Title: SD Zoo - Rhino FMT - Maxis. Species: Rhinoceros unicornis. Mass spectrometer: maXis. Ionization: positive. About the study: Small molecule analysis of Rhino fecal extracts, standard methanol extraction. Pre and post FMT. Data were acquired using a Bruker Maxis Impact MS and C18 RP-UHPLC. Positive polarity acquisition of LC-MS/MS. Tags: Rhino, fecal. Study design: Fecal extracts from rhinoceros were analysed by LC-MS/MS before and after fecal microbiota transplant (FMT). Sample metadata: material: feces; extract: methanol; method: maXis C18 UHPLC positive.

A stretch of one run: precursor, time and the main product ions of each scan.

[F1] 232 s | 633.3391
```
633.3384	10000
630.3309	1621
630.8330	1302
631.3306	1057
344.1729	803
133.0854	611
89.0614	609
155.0717	386
305.1511	309
343.1712	253
```

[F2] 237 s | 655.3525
```
655.3510	10000
652.3441	2047
652.8433	1312
653.3453	502
133.0855	490
89.0606	451
437.2335	302
393.2061	226
481.2662	210
525.2887	162
```

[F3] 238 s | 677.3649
```
677.3638	10000
674.3549	1846
674.8582	1384
675.3552	749
89.0607	309
133.0856	276
437.2364	257
481.2645	242
177.1099	190
349.1853	177
```

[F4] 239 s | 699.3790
```
699.3770	10000
696.3661	1885
696.8704	1465
697.3674	693
133.0859	443
89.0609	307
177.1129	253
697.8721	251
437.2311	202
525.2896	196
```

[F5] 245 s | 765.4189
```
765.4183	10000
762.4071	1132
762.9093	929
133.0872	891
89.0603	712
763.4148	441
349.1895	315
177.1104	289
763.9069	231
525.2894	230
```

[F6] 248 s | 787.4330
```
787.4293	10000
133.0848	1406
784.4201	1376
784.9164	1127
785.4332	900
89.0600	742
155.0677	407
437.2373	318
349.1865	295
784.3165	293
```

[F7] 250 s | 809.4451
```
809.4421	10000
137.0644	1003
806.4343	842
89.0586	662
626.2361	662
191.0705	656
807.4254	624
175.0290	605
161.0592	592
131.0522	559
```

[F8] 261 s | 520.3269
```
520.3261	10000
420.2765	430
384.2478	401
402.2613	369
477.1226	364
403.2698	311
121.0662	292
137.0595	269
159.1208	260
235.1339	254
```

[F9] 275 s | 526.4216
```
331.0809	10000
526.4223	3835
332.0842	1464
315.0547	801
316.0567	677
199.1830	465
524.4058	450
159.1142	370
114.0911	366
333.0886	341
```

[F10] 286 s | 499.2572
```
305.1277	10000
287.1169	5830
269.1064	3911
306.1317	1373
499.2613	1215
288.1221	734
323.1389	697
251.0965	576
404.2773	453
270.1070	436
```

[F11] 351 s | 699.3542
```
699.3586	10000
537.3081	619
437.1938	362
209.0800	297
538.3040	297
123.0412	282
295.1486	206
195.1001	198
137.0571	196
697.4297	194
```

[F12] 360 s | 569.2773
```
569.2771	10000
299.2611	1282
123.0435	1072
509.2526	689
311.1479	673
237.1095	664
567.2590	626
137.0587	588
550.3280	521
235.1290	446
```

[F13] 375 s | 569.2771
```
569.2748	10000
567.2602	2551
251.1249	1270
323.1480	986
177.0876	898
295.1554	878
237.1086	824
181.0849	797
197.0780	729
541.3022	709
```

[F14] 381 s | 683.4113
```
683.4127	10000
681.4373	711
123.0428	659
623.3952	538
237.1077	454
295.1436	416
267.1250	381
397.2127	364
211.0983	340
193.0847	326
```

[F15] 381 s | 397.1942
```
397.1984	10000
209.0790	1505
95.0878	735
121.0604	709
121.1061	695
155.1054	606
161.1338	572
179.0721	558
395.2003	538
```

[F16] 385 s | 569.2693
```
569.2765	10000
551.2637	1163
123.0411	947
567.2621	712
552.2675	668
181.0826	663
323.1470	587
309.1295	572
439.2204	543
567.3463	538
```

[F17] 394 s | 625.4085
```
622.0291	10000
623.0317	2556
540.0087	1017
625.4063	831
477.9931	397
558.0166	390
393.9697	341
541.0057	308
475.9931	296
455.9870	206
```

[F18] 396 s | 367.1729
```
365.2689	10000
365.1361	2343
347.2565	2264
237.1088	1768
121.0621	1263
365.1913	1178
348.2630	1158
367.1715	1047
179.0640	772
183.0662	694
```

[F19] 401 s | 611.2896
```
611.2863	10000
609.2711	3318
581.2799	1205
609.3359	950
195.0990	908
295.1541	902
181.0811	736
551.2623	736
549.2571	730
123.0422	712
```

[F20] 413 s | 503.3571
```
503.3568	10000
123.0426	1321
137.0535	1039
107.0854	859
465.3294	852
109.1026	830
297.1316	737
500.3708	737
501.3262	722
123.0797	671
```

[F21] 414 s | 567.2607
```
565.2455	10000
567.2607	8438
523.2668	1001
539.2645	616
524.2700	379
123.0412	358
467.2365	327
494.2328	320
521.2579	301
538.2606	285
```

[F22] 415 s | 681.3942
```
681.3992	10000
679.4565	1505
623.3961	1285
621.3796	1218
622.3774	1115
679.3384	1074
329.1532	773
177.0884	753
123.0443	725
678.3776	691
```

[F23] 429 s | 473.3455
```
473.3450	10000
209.0786	885
123.0422	823
471.3482	823
154.0866	807
109.1022	735
123.0788	643
121.0631	623
139.0733	571
355.2152	571
```

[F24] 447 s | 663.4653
```
663.4650	10000
123.0407	826
293.1260	392
251.1240	385
235.1307	330
181.0852	305
255.1178	278
221.1135	267
```

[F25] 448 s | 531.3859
```
531.3864	10000
123.0422	216
137.0594	188
209.0799	178
211.0918	175
197.0777	152
237.1077	140
529.3848	140
123.0838	134
101.0604	131
```

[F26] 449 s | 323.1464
```
186.2217	10000
323.1484	4009
235.1279	3198
267.1179	2996
184.2088	2874
265.1046	2146
193.0858	1620
157.0162	1559
237.1074	1538
```

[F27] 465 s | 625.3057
```
622.0295	10000
623.0313	2352
540.0076	1204
477.9914	492
558.0153	396
455.9918	378
625.2984	302
475.9955	260
393.9709	253
541.0107	235
```

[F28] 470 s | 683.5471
```
353.2651	10000
123.0416	1614
354.2712	1394
237.1092	611
681.4234	592
193.0835	569
209.0751	560
295.1509	494
271.1184	480
399.1959	480
```

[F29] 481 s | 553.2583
```
553.2570	10000
551.2637	1176
123.0425	576
137.0582	518
251.1272	503
295.1513	500
551.3586	392
163.0740	372
233.1092	339
181.0849	334
```

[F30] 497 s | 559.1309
```
559.1312	10000
237.1098	1277
123.0424	1126
311.1458	1044
251.1218	806
235.1312	754
295.1511	740
255.1201	714
301.2097	638
238.1138	611
```

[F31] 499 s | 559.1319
```
559.1312	10000
557.2575	3308
123.0423	3049
295.1499	1740
181.0840	1589
179.0670	969
279.1548	880
557.4166	846
179.1040	757
195.0980	757
```

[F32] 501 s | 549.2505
```
549.2491	10000
503.2476	787
489.2248	434
123.0412	392
521.2512	390
523.2683	385
109.0625	347
209.0788	342
478.2343	315
547.3170	266
```

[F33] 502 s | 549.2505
```
549.2494	10000
123.0416	1476
251.1204	884
179.1093	865
237.1249	865
489.2245	819
323.1500	735
479.2471	721
521.2548	657
235.1301	644
```

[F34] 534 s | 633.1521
```
633.1527	10000
123.0425	2664
137.0570	1434
197.0803	1403
255.1190	1267
295.1525	1261
183.0621	1193
195.0974	1149
181.0822	1131
235.1291	1069
```

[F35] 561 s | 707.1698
```
707.1677	10000
123.0415	771
295.1504	698
237.1069	695
137.0562	567
195.1012	557
705.3837	552
381.1872	526
357.0698	504
181.0829	417
```

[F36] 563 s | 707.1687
```
707.1705	10000
137.0560	1226
311.1506	1226
237.1084	1218
123.0423	1176
705.3749	1013
211.0913	795
351.1734	770
325.1608	716
251.1260	682
```

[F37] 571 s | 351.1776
```
293.1356	10000
235.0936	8501
351.1750	5317
349.1911	3020
179.0659	2244
123.0430	2180
294.1405	1965
291.1590	1764
193.0847	1395
237.1075	1389
```

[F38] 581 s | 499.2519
```
237.1091	10000
195.1000	6567
123.0411	5928
251.1243	5015
181.0830	4929
137.0575	3726
235.1290	3655
295.1512	3555
179.0687	3298
197.0790	2969
```

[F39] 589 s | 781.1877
```
781.1863	10000
237.1137	986
123.0434	911
295.1523	745
779.5101	701
251.1257	577
216.9228	572
443.2231	536
197.0795	533
357.0636	471
```

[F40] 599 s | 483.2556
```
237.1096	10000
123.0409	4827
295.1503	4138
195.0988	3684
181.0838	3020
223.0929	2739
209.0770	2434
481.2455	2321
235.1312	2167
179.0673	2012
```

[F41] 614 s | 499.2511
```
237.1095	10000
123.0422	9233
181.0820	5361
195.0986	5146
251.1249	4902
295.1532	4553
497.2718	3699
209.0795	3425
193.0820	3286
253.1397	2937
```

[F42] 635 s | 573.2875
```
237.1095	10000
123.0414	6035
181.0834	5918
311.1455	4849
197.0782	4724
255.1196	3879
295.1524	3813
137.0572	3176
329.1567	2996
195.0986	2966
```

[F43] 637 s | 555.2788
```
237.1102	10000
123.0421	6865
181.0832	5439
251.1267	4878
295.1506	4604
195.0987	4412
553.2913	3462
193.0838	3298
311.1455	2959
158.9637	2632
```

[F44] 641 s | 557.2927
```
237.1099	10000
123.0416	8804
195.1003	7705
181.0836	7510
137.0570	5537
295.1518	5391
226.9522	4707
311.1469	4670
197.0787	4653
251.1239	4070
```

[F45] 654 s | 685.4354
```
685.4366	10000
237.1094	938
209.0786	609
123.0413	560
255.1190	467
385.1856	462
295.1495	458
193.0835	394
137.0582	392
195.0990	392
```

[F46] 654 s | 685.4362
```
685.4355	10000
237.1101	439
295.1496	395
323.1473	393
123.0416	376
226.9522	347
329.1570	341
369.1910	320
193.0844	306
255.1222	299
```

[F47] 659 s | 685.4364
```
685.4366	10000
237.1088	332
123.0425	316
295.1530	260
209.0773	202
323.1477	193
255.1217	179
329.1592	170
369.1942	158
137.0576	158
```

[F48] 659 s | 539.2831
```
237.1107	10000
123.0412	8154
195.1005	8013
295.1537	7969
181.0841	6523
179.0681	4873
137.0572	4661
209.0783	4478
193.0845	4375
539.2850	3975
```

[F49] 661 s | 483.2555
```
237.1086	10000
295.1522	9956
123.0418	8027
195.0988	7866
181.0842	5664
179.0682	5190
193.0835	4907
223.0948	4155
177.0882	3428
137.0562	3423
```

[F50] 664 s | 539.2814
```
237.1106	10000
295.1513	7769
195.1001	7012
123.0413	6606
181.0852	5562
351.1799	5283
251.1271	4851
193.0833	4460
537.3030	4114
137.0578	3557
```

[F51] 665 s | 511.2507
```
123.0420	10000
209.0770	6196
181.0820	5703
237.1105	5234
193.0838	4341
251.1257	3533
295.1508	2817
197.0803	2732
165.0514	2590
235.1304	2539
```

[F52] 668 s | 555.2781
```
123.0414	10000
181.0834	9326
195.0988	8115
237.1115	7271
295.1504	6514
137.0576	5620
311.1478	5435
251.1254	4912
193.0839	4746
223.0935	4092
```

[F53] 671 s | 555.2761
```
237.1096	10000
181.0828	6577
195.0993	6064
295.1516	5967
123.0426	5049
311.1468	3899
555.2781	3718
251.1238	3452
193.0870	3132
179.0667	3120
```

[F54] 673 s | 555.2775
```
123.0422	10000
237.1101	9683
181.0828	6646
251.1247	5938
195.0996	5854
295.1504	4961
158.9642	3887
553.2958	3799
193.0836	3577
179.0680	3547
```

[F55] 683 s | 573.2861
```
123.0425	10000
195.0995	7075
237.1100	4971
197.0783	4521
295.1511	4443
329.1552	3931
181.0827	3796
253.1396	3699
255.1196	3586
311.1482	3538
```

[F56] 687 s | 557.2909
```
123.0416	10000
181.0837	8940
237.1098	8267
195.0992	6045
197.0776	5728
251.1242	5537
158.9629	5381
193.0834	4829
295.1516	4763
137.0570	4746
```

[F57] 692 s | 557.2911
```
237.1090	10000
123.0417	9004
181.0838	7524
195.0998	6157
295.1511	5024
255.1186	4170
197.0780	4119
223.0922	3765
251.1255	3538
137.0575	3281
```

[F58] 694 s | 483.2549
```
237.1090	10000
295.1515	5635
181.0842	4299
123.0419	4094
195.0996	3689
179.0665	3552
209.0780	3303
193.0814	2900
483.2525	2639
351.1773	2471
```

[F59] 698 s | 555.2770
```
123.0411	10000
237.1092	9731
181.0841	9668
295.1497	7778
195.0995	7007
311.1466	5767
209.0782	5264
137.0575	5054
193.0822	4202
351.1770	4165
```

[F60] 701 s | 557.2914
```
123.0415	10000
237.1101	9980
181.0837	7539
295.1532	6699
311.1459	4844
557.2880	4597
179.0671	4463
195.0972	4277
137.0576	4124
197.0791	3577
```

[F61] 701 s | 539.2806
```
237.1100	10000
123.0420	8545
295.1500	7373
181.0839	6152
282.2785	5464
539.2789	4377
209.0798	4338
193.0823	4226
195.0996	4067
537.2619	4021
```

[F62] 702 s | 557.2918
```
123.0422	10000
181.0829	7344
237.1106	6562
295.1521	6562
195.0997	4653
311.1462	4553
193.0830	3467
235.1333	3103
253.1051	3066
158.9636	2952
```

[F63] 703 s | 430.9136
```
90.9777	10000
158.9650	8252
226.9514	3608
123.0429	3496
223.0930	1820
197.0786	1602
209.0786	1349
195.0972	1176
237.1087	1163
429.3239	1163
```

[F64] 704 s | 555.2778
```
123.0421	10000
237.1111	6587
295.1526	5947
181.0829	4883
193.0841	4282
195.0999	4197
197.0772	4160
251.1263	3962
137.0578	3840
311.1483	3569
```

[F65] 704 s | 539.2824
```
237.1089	10000
295.1525	7065
181.0845	6060
123.0417	5972
235.1315	3989
251.1249	3406
137.0582	3259
197.0812	3203
195.0999	3164
311.1459	3125
```

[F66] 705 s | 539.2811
```
237.1095	10000
295.1530	7754
195.0994	5229
181.0843	4255
123.0423	4124
193.0835	3760
251.1268	3652
209.0795	3594
539.2828	3081
537.2641	3030
```

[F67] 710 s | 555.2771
```
237.1084	10000
123.0426	7910
181.0827	7803
195.0998	5742
311.1476	5044
295.1508	4473
197.0779	4016
193.0819	3835
223.0936	3782
251.1219	3450
```

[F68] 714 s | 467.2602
```
237.1096	10000
195.1000	5962
295.1497	5806
235.1303	5396
465.2444	4917
467.2603	4785
123.0413	4749
179.0677	4312
181.0829	4270
223.0938	3970
```

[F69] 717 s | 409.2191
```
237.1090	10000
179.0679	6172
409.2174	3445
123.0417	3201
351.1780	3005
295.1522	2389
407.2056	2349
195.0994	2312
349.1639	2233
209.0766	2177
```

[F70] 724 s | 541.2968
```
237.1100	10000
295.1527	7217
123.0413	5474
181.0819	5303
200.9533	4338
179.0679	4197
195.0993	3850
541.2953	3691
353.1953	3416
539.2808	3088
```

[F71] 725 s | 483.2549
```
237.1106	10000
123.0415	6704
295.1530	5820
483.2574	4253
181.0836	4199
195.0987	3757
179.0676	3477
481.2696	3159
235.1291	3047
193.0840	2844
```
